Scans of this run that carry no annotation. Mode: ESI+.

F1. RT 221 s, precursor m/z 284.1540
#m/z  Relative intensity
135.0806  100
225.1137  99
137.0600  66
152.0821  47
107.0914  18
145.0695  13
226.1158  12
91.0534  12
163.0773  11
107.0841  10
107.0660  9
153.0885  9
152.0936  8
179.1056  7
206.1523  7
55.0207  7
133.0643  6
113.0622  6
136.0855  6
113.0270  6
105.0738  5
117.0718  5
67.0597  5
77.0368  5
95.0593  5
140.0501  5
207.1130  5
249.0905  5

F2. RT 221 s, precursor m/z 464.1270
#m/z  Relative intensity
337.0597  100
257.1220  89
216.1970  72
406.2331  63
175.1179  52
337.1882  49
362.1747  49
420.1587  49
131.0527  48
70.0676  46
201.1068  46
276.1384  46
447.2368  46
127.0715  45
341.2464  44
281.1424  43
364.1457  43
156.1142  42
110.0244  38
370.1364  38
387.1764  38
127.0530  37
166.0696  37
331.1742  36
421.2817  36
275.1292  35
296.1987  35
284.1826  34

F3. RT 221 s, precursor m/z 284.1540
#m/z  Relative intensity
225.1123  100
135.0815  55
137.0615  42
107.0866  24
152.0812  24
137.0553  15
163.0797  8
202.0829  8
112.1160  7
152.0954  7
166.1187  6
153.0937  5
267.1136  5
179.0464  5
224.0997  5
102.0653  5
127.0403  5
226.1238  4
133.9856  4
117.0700  4
152.0696  4
131.0849  4
186.0727  4
151.0743  4
266.1313  4
159.0506  4
112.1109  4
79.0565  3

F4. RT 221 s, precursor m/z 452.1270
#m/z  Relative intensity
435.2232  100
435.1999  85
352.1954  84
184.0688  76
235.1145  74
151.0415  73
411.2022  65
114.0762  48
320.1187  47
276.1365  46
279.1765  46
410.1416  45
411.2136  44
360.2003  44
175.1194  43
207.0643  41
288.1488  41
208.1076  39
198.0538  38
123.0568  37
146.0641  37
289.1730  36
70.0664  35
282.0974  32
390.6839  32
391.2372  32
323.1170  31
352.1277  29

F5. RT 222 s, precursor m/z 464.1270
#m/z  Relative intensity
362.2746  100
446.2897  68
323.6781  68
429.1939  66
264.9806  48
301.1242  47
215.0884  44
112.0883  42
447.1992  42
302.1676  40
122.0229  39
254.1534  39
249.0050  37
346.1198  37
365.1389  37
133.1086  36
401.1109  36
426.1901  35
430.2321  35
251.1853  32
144.0195  31
220.0963  31
186.0632  31
318.0636  31
247.0976  28
321.1917  27
281.1135  25
406.2371  25

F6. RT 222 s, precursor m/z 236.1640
#m/z  Relative intensity
96.0814  100
149.0237  77
122.0969  20
154.1234  18
193.0502  9
121.0304  7
109.0765  4
97.0864  3
154.1335  3
81.0574  3
123.1016  3
95.0620  3
94.0723  3
192.1025  2
193.0797  2
97.0816  2

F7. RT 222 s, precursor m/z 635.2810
#m/z  Relative intensity
617.3127  100
439.2166  97
248.1281  85
473.2202  85
620.4286  73
377.0966  63
140.0763  61
261.1744  60
401.7589  60
169.0655  57
198.1220  57
213.1274  55
329.1278  55
153.0953  54
617.1115  54
599.5292  52
438.1275  51
493.7930  49
425.1014  43
134.0448  42
162.0349  42
417.1092  42
423.0049  42
445.1782  42
490.1235  42
515.1864  42
617.1532  42
617.2838  42

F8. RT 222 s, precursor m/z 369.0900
#m/z  Relative intensity
91.0544  100
91.0604  37
85.0307  18
171.1247  16
113.0216  13
160.0809  12
195.0911  12
247.1057  12
193.0806  10
309.1020  10
101.0230  10
99.0847  9
259.1430  8
270.0810  8
276.0975  8
176.0338  8
175.0487  8
197.1101  8
137.0644  8
280.1521  8
149.0251  7
269.0618  7
121.0986  7
206.0919  7
211.0935  7
114.0640  6
203.0981  6
352.2183  6

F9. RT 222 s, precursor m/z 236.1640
#m/z  Relative intensity
96.0811  100
122.0979  34
154.1234  27
149.0234  26
97.0850  5
109.0795  3
137.0668  2
193.0525  2
178.1569  2

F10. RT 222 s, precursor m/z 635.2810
#m/z  Relative intensity
619.9222  100
575.3497  90
536.2558  83
361.1561  81
116.0764  71
410.1166  65
556.3250  65
537.2444  64
574.3268  60
528.2333  55
320.1300  53
540.2427  52
70.0649  51
141.1137  51
277.0515  51
423.2379  49
536.2169  49
232.0638  48
257.1219  47
355.1030  47
541.2505  47
203.1218  45
310.2474  45
494.3258  45
517.7621  44
203.0740  43
366.2032  43
435.2428  43

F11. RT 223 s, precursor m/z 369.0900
#m/z  Relative intensity
91.0564  100
141.0197  27
193.0839  14
278.1602  11
107.0797  11
352.2301  11
148.0600  9
213.0470  9
134.0667  9
355.1243  9
269.0649  8
189.0664  8
282.1161  7
328.0929  7
95.0169  6
196.1293  6
192.1151  6
323.0961  6
147.0820  6
100.1091  6
147.0477  5
149.1032  5
201.0012  5
271.2233  5
129.0911  5
177.1318  5
219.9714  5
111.0835  5

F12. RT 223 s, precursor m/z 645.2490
#m/z  Relative intensity
251.0918  100
251.1080  18
323.2138  7
252.1366  7
470.2733  5
116.0733  5
498.1304  5
520.0792  4
498.2771  4
252.1086  4
627.4440  4
574.9625  3
545.8778  3
628.3105  3
333.1704  3
383.1130  3
252.1493  3
330.1650  3
253.1035  2
155.0877  2
268.1129  2
632.5120  2
110.0840  2
118.0873  2
310.1614  2
639.5757  2
432.0115  2
300.1214  2

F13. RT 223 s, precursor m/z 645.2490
#m/z  Relative intensity
251.0927  100
323.0276  20
645.2473  16
252.1011  13
252.0906  13
510.3040  13
489.5799  9
498.2613  8
455.2403  7
312.1558  7
511.0282  7
524.7008  7
241.0811  6
310.1764  6
252.1351  6
382.1014  6
243.1033  6
295.1417  6
127.0802  5
226.0782  5
207.0677  5
624.2869  5
370.1174  5
500.2809  5
340.0992  5
390.0871  5
198.1437  4
200.0773  4

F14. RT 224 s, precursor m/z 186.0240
#m/z  Relative intensity
130.0316  100
103.0552  46
130.0677  41
104.0294  36
104.0231  26
172.1066  25
115.0545  22
170.1037  20
116.0495  18
103.0695  18
131.0491  15
102.0324  14
115.0593  14
77.0416  13
93.9948  13
105.0293  13
141.0646  13
184.0908  12
76.0324  12
117.0720  12
144.0404  12
142.0880  11
120.9964  10
130.0842  9
118.0863  9
116.0576  7
131.0627  7
112.9958  7

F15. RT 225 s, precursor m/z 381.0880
#m/z  Relative intensity
267.1691  100
129.0533  23
363.1829  22
293.0636  21
268.1768  19
265.1025  16
266.2020  15
268.1276  15
259.0857  13
254.0970  12
280.1997  12
98.0598  12
211.1155  12
241.1529  12
298.2019  12
319.1263  12
121.0885  11
269.1423  11
140.0347  11
320.0715  11
114.0572  10
182.0905  10
176.0682  10
206.1237  9
363.1601  9
149.0242  9
282.0991  9
151.0415  9

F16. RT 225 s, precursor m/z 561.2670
#m/z  Relative intensity
345.2225  100
544.2683  90
409.2403  74
175.1308  63
373.2206  52
503.1732  52
147.0798  51
545.1939  51
403.1036  50
467.1562  47
185.0541  45
237.1423  44
500.2285  41
383.1115  40
473.1383  39
399.1067  37
133.0906  36
290.1735  36
383.1401  36
407.1242  36
485.5236  36
195.1352  35
404.2301  35
129.0511  33
140.0627  31
189.1040  31
378.0680  31
543.2137  31

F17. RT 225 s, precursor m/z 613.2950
#m/z  Relative intensity
268.1821  100
512.2400  49
607.7913  41
306.1684  41
491.2571  38
523.2094  38
597.2248  38
595.3125  35
522.2318  33
578.3428  32
558.7934  29
579.3697  29
531.6163  29
536.4019  27
195.0665  26
209.1098  26
247.1024  26
261.1683  25
399.1462  25
339.0902  24
157.0968  23
405.6814  22
272.0190  22
330.1412  21
532.1907  21
363.1437  20
417.2108  20
229.1662  19

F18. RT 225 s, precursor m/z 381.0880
#m/z  Relative intensity
267.1672  100
268.1742  9
254.1613  8
268.1229  6
184.1323  5
300.1934  5
293.2000  5
120.0810  5
264.0882  5
364.1201  5
363.1958  5
177.9729  4
267.1164  4
337.1863  4
129.0561  4
236.1304  4
129.0497  4
214.0442  4
221.1173  4
219.0745  4
117.0654  4
345.1599  4
110.0780  4
135.0800  4
222.0367  4
318.1115  4
169.0881  3
193.0802  3

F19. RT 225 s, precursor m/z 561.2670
#m/z  Relative intensity
543.2800  100
343.1004  95
544.2700  81
397.1281  71
544.2912  70
251.1330  59
336.0764  55
275.0502  52
545.1246  51
347.1093  50
245.1439  47
501.1720  47
525.2297  47
379.7034  46
512.2174  46
140.0676  45
399.2522  45
334.1400  44
544.2503  39
189.0837  38
544.2050  38
245.1291  37
386.1332  37
196.0924  36
361.1035  36
463.2783  36
360.1392  35
388.1616  34

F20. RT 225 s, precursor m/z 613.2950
#m/z  Relative intensity
613.3036  100
397.6541  16
402.1868  15
596.2841  14
595.2667  13
596.2517  13
555.1715  13
129.0973  11
339.2825  11
359.0818  10
581.3370  9
268.1753  9
293.0150  9
479.2668  9
544.3372  9
568.1603  9
242.1879  9
147.0779  8
289.0589  8
512.2510  8
602.3223  8
211.0396  7
437.2109  7
184.0774  7
461.1611  7
339.2278  7
465.7784  7
265.2410  6

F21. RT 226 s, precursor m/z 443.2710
#m/z  Relative intensity
271.1793  100
175.1204  91
156.1144  65
86.0979  54
158.0915  33
115.0936  11
116.0741  11
128.1072  10
70.0659  7
228.1686  7
269.1929  7
176.1231  7
166.0916  6
157.1106  6
133.1025  6
254.1467  6
288.2045  6
311.1837  5
229.1608  5
175.0855  5
128.1163  5
364.1632  4
258.0508  4
336.1429  4
161.1362  4
197.0476  4
205.1442  4
211.1352  4

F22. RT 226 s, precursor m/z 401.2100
#m/z  Relative intensity
175.1194  100
209.1184  88
175.1266  56
320.1968  51
158.0938  50
339.2394  42
191.1157  40
366.2143  35
384.2247  29
229.0861  29
111.0878  28
130.1041  25
128.0853  24
112.0851  22
281.0771  22
115.0863  22
372.2172  21
136.0690  21
105.0782  20
86.0947  20
320.2173  19
323.0914  19
277.1607  18
121.0824  18
193.1204  18
176.1211  17
205.1859  17
292.0698  17

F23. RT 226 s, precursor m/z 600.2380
#m/z  Relative intensity
265.1548  100
177.0540  30
146.0626  13
174.0572  9
266.1609  9
434.6950  8
248.1333  4
584.7899  4
127.0456  4
86.1041  3
344.1666  3
394.1506  3
492.2558  3
356.1657  3
441.2304  3
155.0939  3
104.1027  3
175.1232  3
538.1220  3
393.1463  3
468.2563  3
178.0603  3
307.1668  3
389.1731  3
557.3024  3
191.0647  2
192.0706  2
438.1817  2

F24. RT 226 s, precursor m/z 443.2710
#m/z  Relative intensity
175.1192  100
271.1769  83
156.1099  50
158.0910  31
86.0972  24
176.1209  12
116.0696  10
425.2967  10
156.1228  10
228.1766  9
269.1975  9
112.0863  8
426.1312  8
86.0927  8
115.0858  8
158.1016  8
133.0941  7
201.0067  6
128.1109  6
272.1873  5
289.2098  5
381.1330  5
210.1456  5
369.2428  4
426.2070  4
127.0751  4
184.0606  4
291.1393  3

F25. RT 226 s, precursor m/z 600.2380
#m/z  Relative intensity
265.1560  100
266.1642  15
177.0567  12
355.1656  8
248.1288  7
175.1187  5
249.1317  5
457.1754  5
470.7273  5
215.1432  4
177.0492  4
146.0529  4
385.1186  4
389.1992  3
143.1348  3
353.1737  3
248.1403  3
521.1517  3
302.1782  3
584.2458  3
171.1219  3
464.2038  3
180.0827  2
293.1619  2
371.1581  2
539.1655  2
174.0462  2
186.1708  2

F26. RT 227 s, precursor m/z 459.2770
#m/z  Relative intensity
227.1832  100
199.1827  86
86.0961  69
227.1725  60
233.1530  43
299.0780  40
103.0360  35
410.2490  29
301.9981  24
103.0452  22
84.0816  21
372.2088  20
442.1466  19
424.1778  18
223.1570  18
217.1640  17
306.1636  16
360.0651  16
109.1131  15
240.1953  15
184.1232  14
333.1290  14
443.1416  14
124.0624  14
149.0325  13
209.0510  13
218.1250  12
284.0817  12

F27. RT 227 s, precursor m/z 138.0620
#m/z  Relative intensity
91.0533  100
104.0508  70
77.0368  42
120.0798  32
123.0753  30
91.0591  30
77.0441  30
93.0554  23
103.0571  22
80.0482  21
92.0508  17
92.0577  16
93.0613  15
119.0667  10
105.0586  10
79.0527  9
106.0632  9
123.0659  8
93.0665  8
94.0780  7
81.8842  7
119.0732  7
122.0851  7
65.0388  6
103.0465  6
106.1228  6
98.0107  6
78.0524  5

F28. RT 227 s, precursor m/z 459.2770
#m/z  Relative intensity
199.1940  100
199.1797  84
352.1445  67
98.0783  58
309.1792  56
443.2878  56
415.1495  53
86.0949  48
199.1721  43
310.1905  43
380.2336  41
372.1349  40
442.1749  40
231.0451  39
103.0409  37
185.1320  35
374.0967  35
136.0683  34
145.0591  34
451.6577  34
258.1428  32
442.1461  32
255.1696  32
288.1208  32
203.1229  31
236.0466  31
236.9650  31
268.1696  30

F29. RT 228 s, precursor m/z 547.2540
#m/z  Relative intensity
350.1977  100
166.1043  45
166.0953  34
332.1737  34
207.0668  32
318.1474  32
205.0559  23
276.1248  20
530.2461  18
501.2213  18
128.1216  17
351.1986  17
324.1017  16
529.2830  16
201.1105  14
494.2574  14
275.1382  13
426.1226  13
133.0889  13
262.1127  13
183.1244  12
217.1048  11
355.1219  11
324.1256  10
446.2502  10
151.0348  10
387.1195  10
126.1056  10

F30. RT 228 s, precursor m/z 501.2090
#m/z  Relative intensity
306.1696  100
305.1646  43
471.2222  42
472.2285  31
175.1177  28
151.0412  27
484.2023  24
371.1195  23
307.1739  21
341.1097  21
337.1136  18
131.1231  14
353.1053  12
114.1080  12
419.1745  11
158.1225  11
177.0598  11
293.0870  11
439.2394  11
206.0861  10
459.2282  10
420.1187  10
348.1705  9
403.1310  9
457.2349  9
339.0778  9
240.1034  9
86.0752  9

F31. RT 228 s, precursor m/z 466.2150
#m/z  Relative intensity
239.0960  100
405.1740  77
263.0291  68
296.1693  62
292.1644  58
173.1287  56
222.0993  53
349.1676  53
148.0363  53
294.1920  51
158.1031  48
114.0918  46
115.0910  46
420.2981  41
450.1905  41
152.0601  40
85.0308  39
349.1808  39
109.0721  39
325.6534  39
150.0951  36
366.2296  36
210.1340  34
246.1536  34
451.2007  34
274.1654  33
310.0519  33
423.2883  32

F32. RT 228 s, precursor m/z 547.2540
#m/z  Relative intensity
207.0620  100
276.1223  92
166.0933  88
351.2048  75
119.0933  70
318.1526  68
153.0496  67
278.1223  67
250.0351  61
324.1208  59
222.0831  55
322.2067  53
499.2656  53
277.1004  52
101.0390  51
259.1021  51
345.1288  49
505.1961  47
304.1894  45
409.3519  45
133.0603  43
350.1377  43
480.2267  43
294.1537  42
349.1093  42
321.1874  41
276.1332  40
427.1280  40

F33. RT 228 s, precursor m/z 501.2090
#m/z  Relative intensity
306.1685  100
371.1140  30
131.1348  24
407.1656  24
306.1827  21
177.0573  20
471.2209  20
195.0669  19
151.0379  19
305.1678  17
339.0842  17
110.0566  15
115.0896  15
341.1121  14
430.0840  14
442.1945  14
219.0622  13
293.0745  13
348.1869  13
170.1207  12
179.0747  12
442.2488  11
248.1298  11
443.1873  11
484.2956  11
207.0754  11
385.1689  11
447.0955  11

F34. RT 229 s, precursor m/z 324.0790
#m/z  Relative intensity
130.0662  100
132.0458  90
146.0630  69
265.1525  59
118.0637  55
210.0684  53
158.0581  52
112.1138  48
265.1346  47
118.0711  42
243.0928  39
149.0252  32
196.0378  29
207.1453  29
172.0820  28
122.0667  27
159.0722  27
144.0817  26
214.0524  25
230.0891  24
283.1553  24
174.0598  23
213.0744  23
225.1677  23
180.0687  22
196.0799  22
198.0562  22
106.0729  21

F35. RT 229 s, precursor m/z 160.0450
#m/z  Relative intensity
117.0564  100
117.0642  48
89.0401  38
145.0526  34
90.0473  33
128.0547  28
129.0578  25
77.0405  23
116.0501  19
144.0434  19
103.0577  17
145.0671  16
102.0489  14
128.0629  12
118.0610  12
132.0836  10
105.0333  10
115.0510  10
104.0508  10
79.0592  10
115.0609  9
105.0741  9
145.0918  8
91.0608  8
101.0451  8
131.0870  7
144.0536  7
101.0375  6

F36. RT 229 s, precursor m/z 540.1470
#m/z  Relative intensity
201.0405  100
379.0844  94
380.0858  80
380.1100  57
510.1631  44
348.1014  35
378.1166  31
202.0474  25
169.0876  24
128.0399  23
104.1152  20
202.0378  19
112.1189  18
378.1748  18
364.1890  17
128.0517  17
104.1076  17
208.1082  15
408.1701  15
333.0704  14
375.1039  14
203.0553  14
146.0617  13
381.1008  13
317.6951  13
378.1348  13
267.1739  13
175.1162  12

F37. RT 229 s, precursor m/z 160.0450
#m/z  Relative intensity
117.0575  100
129.0564  46
89.0385  19
90.0485  19
102.0472  19
90.0431  17
91.0527  15
105.0353  14
130.0651  12
116.0493  11
144.0436  11
116.0580  10
145.0507  9
115.0602  9
129.0664  8
128.0525  8
77.0373  7
145.0591  7
143.0794  5
101.0440  5
128.0454  4
133.0875  4
76.0312  4
78.0528  4
114.0331  4
103.0422  3
115.0560  3
101.0388  3

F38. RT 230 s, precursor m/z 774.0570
#m/z  Relative intensity
774.0593  100
571.8173  17
744.2099  14
681.8605  11
726.3275  10
771.8536  10
462.2581  10
464.1927  10
627.3133  9
762.4163  8
516.7045  7
608.3270  7
644.9740  7
715.2303  7
147.0744  7
681.3736  7
731.3325  7
591.0992  6
746.8748  6
698.3426  6
749.5635  6
684.0092  6
327.2423  5
673.3223  5
730.3557  5
768.0751  5
363.2192  5
448.2206  5

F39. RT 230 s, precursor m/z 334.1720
#m/z  Relative intensity
252.1259  100
159.0328  38
174.0606  27
174.0503  22
253.1254  14
160.0427  12
275.0851  11
229.1006  8
190.1289  7
136.0636  7
228.1546  7
234.1132  7
170.0959  7
188.1158  7
275.1049  7
162.0636  6
240.0891  6
304.0161  6
161.0988  6
258.0940  6
201.0975  6
113.0583  6
152.0602  6
317.1274  6
200.1808  5
233.1122  5
131.0342  5
194.0305  5

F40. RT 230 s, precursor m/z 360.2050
#m/z  Relative intensity
217.0325  100
303.1417  98
192.0807  95
138.0987  90
147.1266  88
100.0805  84
119.0861  80
193.1251  75
223.0766  69
206.1605  68
333.1779  68
81.0381  67
270.1683  66
191.1676  63
181.0934  62
198.1481  62
137.0264  61
234.1474  60
100.0759  60
188.1424  56
125.1016  55
282.1905  54
171.0212  53
175.1126  53
211.1028  51
343.1520  51
100.1164  51
315.1763  51

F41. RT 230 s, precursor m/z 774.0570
#m/z  Relative intensity
747.3519  100
495.1961  82
525.5792  64
462.2425  60
414.1100  57
470.7156  57
590.2382  57
540.1063  51
621.9819  49
769.0621  46
768.4111  45
522.1773  41
675.5876  41
370.1582  39
471.2989  39
679.7874  39
653.3534  38
684.2007  38
361.1303  37
314.1098  34
693.3919  34
491.1249  33
717.2823  33
330.1964  32
411.2133  32
609.3171  32
613.7571  32
755.8232  32

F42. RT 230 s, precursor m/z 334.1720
#m/z  Relative intensity
252.1246  100
234.1167  52
159.0295  52
174.0517  37
174.0624  31
319.0940  28
131.0375  26
256.1308  22
197.0889  18
119.0570  18
123.0816  17
168.0517  17
218.1190  17
161.1349  17
135.0821  15
201.1300  15
146.0773  15
120.0799  15
186.0254  14
234.1093  14
274.1364  14
275.0851  14
136.0641  14
95.0935  14
136.0554  14
149.0255  14
136.0738  13
303.0040  13

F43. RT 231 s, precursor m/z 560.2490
#m/z  Relative intensity
501.1974  100
325.1652  13
263.1301  12
502.1967  10
233.1184  8
161.0938  6
381.1641  5
251.1301  5
409.1495  4
177.0902  4
205.1267  4
189.1024  4
203.0581  3
409.1636  3
233.1332  3
345.1362  3
189.0908  3
161.1087  3
145.1062  3

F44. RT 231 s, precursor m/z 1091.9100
#m/z  Relative intensity
1091.9171  100
940.1642  15
816.7400  15
160.0844  14
1061.4318  14
577.3465  14
939.8427  14
962.8540  13
1086.8894  10
939.1656  9
677.1348  9
939.4878  8
939.8105  8
940.0327  8
940.5142  8
314.1029  7
626.3062  7
877.1589  7
939.5463  7
945.8253  7
626.2858  7
837.9341  7
963.8474  7
227.1092  6
963.1877  6
927.9937  6
188.0738  6
963.8187  6

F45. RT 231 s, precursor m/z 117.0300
#m/z  Relative intensity
89.0366  100
89.0438  90
90.0489  85
77.0447  38
115.0543  35
91.0539  24
77.0389  17
91.0604  9
58.0669  8
85.0012  5
65.0357  5

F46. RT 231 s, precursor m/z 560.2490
#m/z  Relative intensity
501.1971  100
325.1664  20
502.1981  19
233.1171  10
161.0958  10
263.1332  6
409.1555  5
205.1221  5
189.0957  5
207.1034  5
161.1044  5
502.2184  5
381.1543  4
281.1370  4
177.0905  3
326.1668  3
326.1810  3
251.1274  2
133.1085  2
385.7169  2

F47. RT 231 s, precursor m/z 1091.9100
#m/z  Relative intensity
1091.8959  100
939.5019  9
684.2955  5
940.5072  3
348.1695  3
1029.6760  3
510.1564  3
945.4595  3
924.6106  2
891.2538  2
939.1897  2
574.1818  2
1044.4230  2
741.0865  2
1075.1781  2
519.1739  2
610.2128  2
626.2966  2
1086.5447  2
350.1653  1
843.7799  1
854.3393  1
939.8673  1
1009.2717  1
527.1706  1
556.2189  1
284.1246  1
746.5789  1

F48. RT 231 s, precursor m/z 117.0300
#m/z  Relative intensity
89.0383  100
90.0472  53
89.0483  23
90.0521  20
115.0530  20
91.0532  15
77.0376  13
58.0630  8
76.0138  8
77.0431  7
115.0616  5
57.9832  2
63.0238  2

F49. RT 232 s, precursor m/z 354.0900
#m/z  Relative intensity
149.0239  100
207.0642  24
207.0752  13
150.0303  8
123.0810  7
130.0487  6
121.0305  6
164.0829  5
237.0946  5
104.1095  4
336.2052  4
65.0416  3
171.0921  3
107.0935  3
208.0707  3
314.0582  3
165.0696  3
208.0989  3
337.1953  3
318.2148  3
144.0729  3
130.0419  3
129.0731  3
110.9825  3
138.0925  3
246.1943  2
100.1150  2
140.0782  2

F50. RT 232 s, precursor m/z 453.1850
#m/z  Relative intensity
128.0763  100
359.8445  30
332.1448  30
126.1390  29
184.0777  29
436.2653  26
310.1640  24
316.1896  24
395.2635  23
188.0928  22
436.1490  21
379.2024  20
283.1048  19
209.1075  18
394.1368  18
331.1613  18
128.0659  17
435.2484  17
257.1183  16
160.0485  15
221.1383  15
435.1441  15
125.0779  14
375.9862  14
175.1256  14
97.0779  13
132.0619  13
174.0595  13

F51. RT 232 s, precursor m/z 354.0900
#m/z  Relative intensity
149.0242  100
207.0616  25
207.0727  14
309.2217  8
337.2143  7
130.0476  7
163.1296  7
318.1877  7
251.1807  5
137.0956  5
138.1077  5
275.0904  5
223.0734  5
121.0329  5
253.1371  4
245.8489  4
86.0617  4
211.1051  4
161.0601  4
211.0900  4
337.1096  4
149.0957  3
121.0264  3
204.1008  3
99.0392  3
112.1100  3
175.0885  3
277.1497  3

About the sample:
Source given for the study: cover crops
Preparation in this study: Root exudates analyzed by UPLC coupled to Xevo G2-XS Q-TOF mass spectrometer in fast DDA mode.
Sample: material: root exudate
Project: CoverCrop RootExudates LCMS/MS DDA
